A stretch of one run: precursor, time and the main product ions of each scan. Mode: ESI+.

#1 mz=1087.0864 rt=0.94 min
strong (>30%): 922.0114
medium (5-30%): 111.0875 120.0792 166.0884 310.1483 495.3156 913.2401 921.3983 923.0100
weak (<5%): 430.1858 922.1357 923.9937

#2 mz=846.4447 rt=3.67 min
strong (>30%): 230.1129
medium (5-30%): 231.1180 329.1796 356.2192 398.2266 455.2809 482.2483 497.2960 518.2734 563.3071 581.3121 617.3342 618.3461 846.4432

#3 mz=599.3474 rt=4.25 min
strong (>30%): 245.1295 360.1924
medium (5-30%): 173.0913 215.1382 217.1340 229.1510 230.1116 263.1390 264.1383 340.1347 340.1723 361.1954 487.2032 543.3223

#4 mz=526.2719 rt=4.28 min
strong (>30%): 229.1530
medium (5-30%): 120.0813 138.8168 198.1286 217.1308 231.0968 269.1682 286.1762 313.9125 358.1436 362.1138 383.2332 399.1963 468.2047

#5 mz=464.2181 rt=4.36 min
strong (>30%): 407.6737 408.1810 408.6804 464.2177
medium (5-30%): 116.0697 136.0744 213.1200 229.1498 236.8191 278.1155 335.1392 358.1331 414.6862 436.1753

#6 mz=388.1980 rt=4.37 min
strong (>30%): 86.0953 120.0828 124.1207 132.1017 149.0222 166.0869 194.0946 217.1320 245.0937 336.1545 345.6718 359.6593 381.7024 385.1749

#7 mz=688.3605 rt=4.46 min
strong (>30%): 230.1142
medium (5-30%): 183.1527 213.0851 213.1295 229.1535 255.1738 360.1961 361.2002 408.1966 592.3537 594.3243 599.2987 609.3374 620.3384

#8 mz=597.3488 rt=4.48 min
strong (>30%): 244.1286 245.1137
medium (5-30%): 183.1493 226.1208 241.1500 342.1816 364.2090 455.2660 456.2588 472.2900 496.3112 583.3275 584.3177 585.3256

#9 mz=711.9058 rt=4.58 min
strong (>30%): 227.1005 344.1817 478.2844
medium (5-30%): 229.1515 230.1135 234.1071 312.2061 344.2255 345.1835 391.8196 496.3095 522.6882 583.3149 605.6985

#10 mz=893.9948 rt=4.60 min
strong (>30%): 344.1839 360.1919 838.5007
medium (5-30%): 129.0661 146.0475 314.1626 358.8080 361.1954 426.2520 444.2453 840.5184 860.4898 875.8437 889.4568

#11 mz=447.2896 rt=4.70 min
strong (>30%): 447.2888
medium (5-30%): 86.0985 90.9138 110.0686 130.0606 161.0183 171.0974 175.0903 178.9685 269.1289 276.1581 355.0237 381.7117 394.1899

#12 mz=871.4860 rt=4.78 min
strong (>30%): 344.1823 583.3212 653.3522
medium (5-30%): 185.1024 228.1036 313.9212 345.1806 473.2394 555.3303 635.3447 655.3585 661.3773 708.9348 727.4150

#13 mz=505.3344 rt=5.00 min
strong (>30%): 505.3341
medium (5-30%): 107.8822 132.9292 153.0559 170.0601 232.9866 236.9754 245.1730 272.9847 284.1086 335.0334 341.2352 381.0584 415.2698

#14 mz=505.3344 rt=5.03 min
strong (>30%): 505.3357
medium (5-30%): 110.0675 144.0818 184.1553 233.0258 234.0252 254.9900 269.1290 278.0891 306.0063 341.4236 358.0138 396.1723 415.2688

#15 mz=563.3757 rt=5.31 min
strong (>30%): 563.3803
medium (5-30%): 63.9336 111.0435 120.0945 206.9723 210.0927 223.0571 234.1806 263.0686 341.1192 361.1997 390.9867 469.0701 500.1455

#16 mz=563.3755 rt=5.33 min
strong (>30%): 563.3746
medium (5-30%): 203.9832 234.9358 244.1253 247.0381 273.9513 274.9855 356.9808 378.1538 401.1702 411.1779 419.0271 489.3041 539.7379

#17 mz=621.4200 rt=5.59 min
strong (>30%): 621.4167
medium (5-30%): 135.0023 229.1609 261.1023 261.1376 274.0302 282.1051 307.8281 334.9497 341.3982 373.1487 387.1557 407.0002 475.0144

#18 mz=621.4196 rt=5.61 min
strong (>30%): 621.4150
medium (5-30%): 110.0714 175.1343 190.9558 282.9135 321.0033 326.1238 381.9356 408.9593 456.8751 485.0123 487.5110 540.0026 571.6748

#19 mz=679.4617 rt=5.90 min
strong (>30%): 679.4600
medium (5-30%): 150.0143 151.0072 234.1778 315.0623 337.3154 403.9864 436.0186 492.0786 510.9716 584.7014 585.0668 600.2917 672.2960

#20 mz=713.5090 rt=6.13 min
strong (>30%): 299.3072
medium (5-30%): 151.0017 282.2808 297.2907 300.3083 321.2882 322.3474 372.9832 414.1090 417.2054 437.1921 438.1847 543.9525 624.9200

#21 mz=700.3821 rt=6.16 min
strong (>30%): 286.1796 287.1832 437.1869
medium (5-30%): 162.0502 207.0905 284.2134 286.2535 307.0679 352.0284 373.2597 441.1801 461.4415 472.2135 610.4542

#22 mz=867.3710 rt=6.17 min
strong (>30%): 453.1662 454.1708
medium (5-30%): 176.0642 437.1902 438.1970 455.1752 456.1749 468.7125
weak (<5%): 132.0071 150.8455 469.0310 564.0247 617.0488 617.8837

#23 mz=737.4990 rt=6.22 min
strong (>30%): 437.1919 438.1970 737.5074
medium (5-30%): 169.0160 177.1182 181.0902 323.3061 347.0630 436.9315 438.2315 487.2169 494.8906 512.3600 641.0795

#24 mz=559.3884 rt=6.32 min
strong (>30%): 272.2009 288.1959
medium (5-30%): 151.0116 198.2042 242.0795 270.1844 272.2369 273.2024 289.1985 292.1665 334.9023 363.8529 394.9510 406.9520

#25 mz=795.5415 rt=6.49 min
strong (>30%): 795.5455
medium (5-30%): 87.0257 133.0827 396.0615 499.1006 560.9409 650.0446 658.7659 665.9285 673.2071 688.7905 714.3796 721.4269 791.5852

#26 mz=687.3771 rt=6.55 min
strong (>30%): 409.1925
medium (5-30%): 89.0645 91.9523 317.1400 318.1461 334.0115 335.1522 337.1594 353.1682 408.7263 410.1947 411.1982 436.6657 595.3222

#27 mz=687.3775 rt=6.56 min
strong (>30%): 409.1884
medium (5-30%): 289.0249 317.1390 335.1486 336.1523 353.1613 386.9129 392.4342 408.7301 410.1932 411.1612 539.2701 595.3320 615.0700

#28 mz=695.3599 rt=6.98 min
strong (>30%): 525.2311 526.2295
medium (5-30%): 137.0986 141.1125 147.1141 193.1022 251.0413 339.9237 346.9676 355.1768 502.0418 545.1924 677.0052 695.3566

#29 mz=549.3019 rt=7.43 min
strong (>30%): 379.1702
medium (5-30%): 104.9932 149.0147 233.1145 380.1728 381.1698 549.3073
weak (<5%): 104.8603 161.1434 215.0995 354.2146 377.2655 382.1735 382.7372

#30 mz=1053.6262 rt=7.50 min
strong (>30%): 549.2993 550.3112
medium (5-30%): 86.1009 328.6958 380.1779 424.7594 484.7280 544.2542 551.3084 569.2820 701.3284 845.3105 875.1557 900.5007

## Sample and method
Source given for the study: Homo sapiens
Mass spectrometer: maXis
Preparation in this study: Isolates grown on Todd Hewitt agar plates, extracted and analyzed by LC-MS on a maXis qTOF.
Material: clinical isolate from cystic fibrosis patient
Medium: Todd Hewitt agar
Dataset: CF Strains Todd Hewitt Agar
Accession: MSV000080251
